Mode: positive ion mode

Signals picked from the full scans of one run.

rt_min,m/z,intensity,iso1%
0.70,109.999,7.4e2,-
0.70,639.876,1.4e2,-
0.70,415.871,9.0e1,-
0.70,214.916,8.8e1,-
0.70,201.973,8.4e1,-
0.71,223.984,3.6e2,-
0.71,182.959,3.3e2,-
0.71,111.007,2.8e2,-
0.71,140.958,2.8e2,-
0.71,112.004,2.6e2,-
0.71,200.969,2.4e2,-
0.71,640.870,1.9e2,-
0.71,413.878,1.6e2,-
0.71,114.985,1.4e2,-
0.71,225.985,1.3e2,-
0.71,670.829,1.2e2,-
0.71,224.987,1.2e2,-
0.71,151.033,1.1e2,-
0.71,231.921,9.8e1,-
0.71,202.969,8.7e1,17
0.71,255.937,7.2e1,-
0.72,213.912,2.9e2,-
0.72,254.937,2.6e2,-
0.72,184.960,1.2e2,14
0.72,128.017,1.1e2,-
0.72,112.965,1.1e2,-
0.72,183.963,1.1e2,-
0.72,268.943,9.8e1,-
0.72,384.923,9.6e1,-
0.77,678.697,1.1e2,-
0.77,594.735,1.0e2,-
0.77,764.656,7.3e1,-
0.78,526.749,5.3e2,-
0.78,274.869,4.9e2,-
0.78,528.746,2.7e2,-
0.78,510.777,1.9e2,-
0.78,444.788,1.7e2,-
0.78,190.909,1.7e2,-
0.78,694.667,1.7e2,-
0.78,610.711,1.6e2,-
0.78,778.639,1.4e2,-
0.78,1030.511,1.1e2,-
0.78,846.610,9.8e1,-
0.78,612.708,9.7e1,-
0.78,930.577,7.7e1,-
0.78,1034.511,7.3e1,-
0.79,544.720,4.8e2,-
0.79,358.829,1.7e2,-
0.79,616.663,1.3e2,-
0.79,946.550,1.3e2,-
0.79,864.583,1.0e2,-
0.79,376.802,7.2e1,-
0.79,290.839,2.9e3,-
0.79,122.919,1.1e3,-
0.79,292.841,1.0e3,-
0.79,542.720,1.0e3,-
0.79,458.761,8.9e2,-
0.79,208.881,6.0e2,-
0.79,460.762,4.5e2,-
0.79,124.921,2.0e2,-
0.79,380.764,1.8e2,-
0.79,374.804,1.8e2,-
0.79,294.842,1.5e2,-
0.79,464.724,1.2e2,-
0.79,296.808,1.1e2,-
0.79,628.678,1.1e2,-
0.79,207.889,7.4e1,-
0.81,212.846,3.3e2,-
0.81,214.846,1.0e2,-
0.83,185.028,3.9e2,-
0.83,184.068,1.1e2,-
0.83,446.748,9.9e1,-
0.83,105.108,9.1e1,-
0.83,348.770,7.8e1,-
0.85,104.102,4.7e2,-
0.85,258.106,1.4e2,-
0.85,186.013,1.2e2,-
0.85,148.055,5.3e2,-
0.85,130.045,4.1e2,12
0.86,147.072,2.5e2,-
0.86,102.053,1.1e2,-
0.87,215.015,8.0e1,-
0.88,219.023,1.8e2,-
0.90,455.108,2.2e2,-
0.91,293.057,4.2e2,-
0.91,263.012,3.0e2,-
0.91,138.053,1.1e2,-
0.92,116.066,3.3e2,-
0.93,867.242,1.1e2,-
0.94,543.118,1.4e3,23
0.94,382.071,9.9e2,-
0.94,383.072,7.4e2,-
0.94,705.174,3.9e2,-
0.94,335.059,3.7e2,-
0.94,490.171,2.1e2,-
0.94,489.184,1.4e2,-
0.94,1407.410,9.2e1,-
0.94,261.033,9.0e1,-
0.94,271.077,7.3e1,-
0.95,325.106,6.6e2,15
0.95,365.097,6.5e2,-
0.95,127.035,3.1e2,-
0.95,343.118,2.8e2,-
0.95,145.046,2.1e2,-
0.95,685.226,1.2e2,-
0.95,1750.528,7.1e1,-
0.96,348.064,6.7e2,-
0.96,365.099,5.9e2,17
0.96,276.114,2.3e2,-
0.96,476.153,9.1e1,-
0.96,712.179,7.5e1,68
0.96,783.200,7.1e1,41
0.96,381.056,3.1e3,-
0.96,723.185,3.8e2,29
0.96,738.141,1.7e2,-
0.96,1065.299,1.7e2,-
0.96,707.205,1.4e2,-
0.96,384.072,1.3e2,-
0.96,576.089,9.2e1,-
0.98,859.117,7.1e1,36
1.00,517.000,1.0e2,-
1.11,277.967,1.1e2,-
1.29,118.085,1.0e2,-
1.30,348.063,8.7e2,17
1.42,133.029,8.5e1,-
1.43,150.056,1.4e2,-
1.48,449.966,9.7e1,-
1.49,169.010,2.4e2,-
1.49,242.987,1.8e2,-
1.49,227.011,8.8e1,-
1.49,113.021,8.0e1,-
1.50,450.975,7.3e1,-
1.51,393.976,3.0e2,18
1.51,337.084,2.9e2,32
1.51,129.016,2.0e2,10
1.51,139.000,2.0e2,8
1.51,440.974,8.4e1,-
1.51,338.086,7.0e1,-
1.51,111.008,6.9e1,-
1.51,438.976,2.1e2,-
1.60,130.047,8.0e1,13
1.81,643.164,1.4e2,-
1.81,130.048,7.0e1,-
1.82,322.079,3.2e2,-
1.83,332.130,1.7e2,-
1.84,113.031,8.8e1,-
1.87,182.077,4.7e2,-
1.88,613.153,3.8e2,-
1.88,165.050,3.6e2,-
1.88,136.073,1.9e2,-
1.88,307.578,1.2e2,-
1.88,355.073,8.0e1,-
1.88,123.042,7.3e1,-
1.89,307.072,4.7e2,-
1.89,308.081,1.0e2,-
1.89,101.020,1.6e2,-
1.92,170.043,7.0e1,-
1.96,132.098,2.6e2,-
1.98,136.059,2.2e2,-
2.06,132.098,3.3e2,14
2.17,229.150,8.7e1,-
2.48,158.960,8.1e1,-
2.52,349.991,1.2e2,-
2.55,166.079,5.8e2,-
2.55,120.076,4.7e2,13
2.55,167.086,1.1e2,-
2.65,384.111,7.8e1,-
2.71,220.113,2.3e2,-
2.83,158.959,8.0e1,-
2.88,158.962,7.6e1,16
2.93,474.171,2.2e2,-
3.04,298.097,1.5e2,-
3.06,501.122,1.2e2,-
3.15,448.187,3.1e2,-
3.20,189.073,7.2e1,-
3.20,188.066,4.2e2,-
3.20,205.095,1.8e2,-
3.27,561.237,1.3e2,-
3.34,158.961,9.2e1,-
3.49,158.958,1.0e2,-
3.60,613.134,7.7e1,-
3.61,581.137,4.1e3,36
3.61,580.131,1.0e2,-
3.61,563.135,9.8e1,-
3.61,603.125,7.6e1,29
3.66,158.961,9.1e1,12
3.72,581.145,4.1e2,-
3.80,603.126,1.0e2,-
3.81,581.124,6.1e3,-
3.81,582.146,2.8e3,30
3.81,1161.276,1.7e2,54
3.81,613.132,1.6e2,29
3.81,563.130,1.6e2,28
3.81,1215.199,9.9e1,63
3.81,579.129,9.7e1,-
3.81,634.050,7.3e1,-
3.81,680.062,7.3e1,67
3.81,1741.403,7.1e1,109
3.86,581.133,4.9e3,-
3.86,634.059,8.5e1,-
3.89,565.144,3.3e3,36
3.89,547.137,9.4e1,-
3.91,158.958,8.6e1,-
3.93,612.157,1.9e3,32
3.93,449.104,1.5e2,-
3.93,664.065,1.3e2,-
3.93,610.142,1.2e2,-
3.93,665.064,1.1e2,-
3.93,633.136,8.6e1,-
3.94,665.078,8.6e1,-
4.00,595.157,4.3e2,-
4.01,337.053,1.9e2,-
4.01,158.960,9.4e1,-
4.07,566.150,2.7e3,30
4.07,587.129,1.2e2,31
4.07,548.139,6.9e1,-
4.08,956.123,9.2e1,-
4.08,957.118,9.1e1,42
4.09,340.069,5.9e2,15
4.09,730.040,1.5e2,-
4.09,341.079,1.4e2,-
4.09,437.983,9.6e1,21
4.10,611.152,9.2e1,31
4.12,450.109,5.4e2,19
4.13,449.096,1.9e3,-
4.13,448.095,9.1e1,-
4.15,773.187,1.1e2,-
4.16,587.128,1.1e2,32
4.17,565.141,4.4e3,38
4.17,547.136,1.4e2,39
4.25,158.960,1.0e2,-
4.26,236.176,4.1e2,-
4.29,596.162,3.2e3,31
4.29,433.108,2.8e2,28
4.29,1242.219,1.5e2,-
4.30,649.075,1.9e2,32
4.30,617.140,1.7e2,-
4.30,648.073,2.0e2,-
4.35,480.216,3.9e2,21
4.39,565.147,1.6e2,38
4.39,179.067,1.1e2,-
4.39,758.189,9.2e1,-
4.42,626.172,5.5e3,35
4.42,787.198,1.2e3,41
4.42,679.083,2.0e2,-
4.42,647.150,1.9e2,33
4.42,626.756,1.9e2,-
4.42,1249.336,1.1e2,-
4.43,463.118,3.2e2,30
4.43,482.234,2.7e2,-
4.43,678.076,2.3e2,-
4.43,1302.242,1.8e2,95
4.43,1271.317,9.3e1,73
4.44,678.084,2.2e2,-
4.46,535.141,2.7e2,-
4.47,480.218,3.1e2,22
4.48,158.958,1.0e2,-
4.50,579.159,1.1e2,-
4.52,801.214,1.1e2,-
4.53,683.138,4.1e2,28
4.54,595.159,2.9e2,29
4.56,433.109,2.4e2,29
4.59,757.186,1.7e2,47
4.60,787.198,5.7e2,42
4.63,347.164,9.8e1,-
4.63,581.146,8.3e1,-
4.65,339.068,2.7e2,-
4.66,593.142,7.0e1,23
4.67,503.193,9.2e1,50
4.67,669.154,7.9e1,-
4.73,464.123,2.6e2,-
4.74,449.099,1.1e3,28
4.75,339.071,1.2e2,17
4.77,479.111,2.3e2,-
4.85,854.127,1.3e2,-
4.86,802.217,4.6e3,32
4.86,823.191,1.5e2,-
4.86,855.130,1.5e2,42
4.87,741.193,4.3e2,42
4.89,771.202,5.9e3,35
4.89,793.187,1.1e2,-
4.91,655.175,1.5e2,35
4.97,579.161,1.3e2,28
5.04,639.181,1.1e3,32
5.07,609.173,4.5e2,29
5.10,578.142,7.1e1,-
5.11,577.146,2.2e2,-
5.12,625.168,2.3e2,-
5.12,626.179,8.1e1,-
5.15,595.162,1.9e2,29
5.16,801.213,2.1e2,-
5.17,771.201,1.7e2,40
5.18,771.210,1.4e2,-
5.21,433.106,1.4e2,28
5.24,353.082,2.9e2,20
5.27,859.184,2.8e2,49
5.29,588.073,8.6e1,-
5.30,493.114,4.0e3,39
5.30,985.247,1.0e3,51
5.30,1038.158,1.3e2,80
5.30,331.075,8.6e1,-
5.31,495.133,5.1e2,-
5.31,492.118,9.4e1,-
5.32,955.232,1.4e2,-
5.34,463.114,1.1e3,27
5.34,214.176,2.3e2,-
5.36,393.188,9.0e1,-
5.51,832.215,7.7e1,-
5.52,493.127,2.2e2,23
5.53,515.143,1.0e2,-
5.54,689.200,4.2e2,39
5.54,719.207,2.7e2,43
5.58,801.211,9.8e1,51
5.64,659.185,1.2e2,37
5.68,801.209,1.6e2,42
5.72,689.197,5.0e2,37
6.05,699.182,7.1e1,-
6.95,128.950,7.1e1,-
7.02,113.962,6.9e1,-
7.08,331.077,4.1e2,20
7.11,527.146,1.6e2,-
7.16,275.195,3.3e2,22
7.16,351.209,3.0e2,23
7.16,364.129,1.3e2,-
7.16,711.352,7.8e1,-
7.17,293.206,2.1e2,-
7.31,527.147,1.0e2,-
7.46,113.962,7.1e1,-
7.59,353.226,4.0e2,-
7.59,295.223,2.2e2,-
7.59,195.136,1.7e2,-
7.59,277.211,1.6e2,-
7.59,715.389,1.2e2,-
7.59,366.143,8.5e1,-
7.60,714.395,1.3e2,-
7.60,266.057,7.4e1,-
7.60,385.161,7.2e1,-
7.70,179.140,2.2e2,-
7.70,161.129,1.6e2,14
7.70,238.064,9.2e1,-
7.70,279.089,8.6e1,19
7.80,130.965,7.3e1,-
7.85,158.959,1.6e2,-
7.95,549.298,1.5e2,32
7.95,638.236,9.2e1,-
7.96,567.303,7.6e1,-
7.97,186.952,7.7e1,-
8.15,113.963,7.6e1,-
8.19,130.967,7.4e1,-
8.47,128.950,8.0e1,-
8.54,130.965,6.8e1,-
8.64,113.963,7.2e1,-
9.06,186.955,6.9e1,-
9.10,432.231,1.2e2,28
9.11,387.175,4.6e2,28
9.11,418.219,1.8e2,29
9.12,409.159,1.9e2,29
9.12,432.237,1.2e2,27
9.17,158.960,1.4e2,-
9.33,113.963,7.5e1,-
10.08,112.014,7.5e1,-
10.23,337.230,9.4e1,-
10.38,381.258,1.2e2,-
10.54,353.266,1.6e2,-
10.54,699.351,1.4e2,43
10.54,730.279,7.4e1,-
10.55,694.392,7.4e1,-
10.64,476.271,1.3e2,24
10.68,518.317,4.4e2,32
10.79,158.960,1.0e2,-
11.41,487.238,1.1e2,-
11.42,478.287,3.3e2,28
11.46,520.331,9.8e2,33
11.53,353.267,1.4e2,-
11.53,537.296,1.4e2,31
12.00,401.284,8.5e1,-
12.00,158.959,7.3e1,-
12.01,357.256,9.4e1,-
12.02,357.261,8.6e1,-
12.09,401.285,7.7e1,-
12.11,496.334,1.9e2,34
12.47,522.350,1.3e2,28
12.61,522.350,8.4e1,-
14.04,184.983,6.9e1,-
14.26,733.441,7.2e1,-
14.38,505.246,1.5e2,-
14.40,465.254,1.7e2,-
14.43,505.249,1.4e2,-
14.47,447.245,1.7e2,-
14.59,184.983,7.6e1,-
14.67,447.243,1.2e2,-
14.74,184.982,7.7e1,-
14.98,243.883,7.9e1,-
15.02,143.957,9.6e1,-
15.05,182.961,8.4e1,-
15.15,113.013,8.8e1,-
15.15,141.982,8.0e1,-
15.16,111.518,1.4e2,-
15.16,141.979,9.6e1,-
15.16,526.524,6.8e1,-
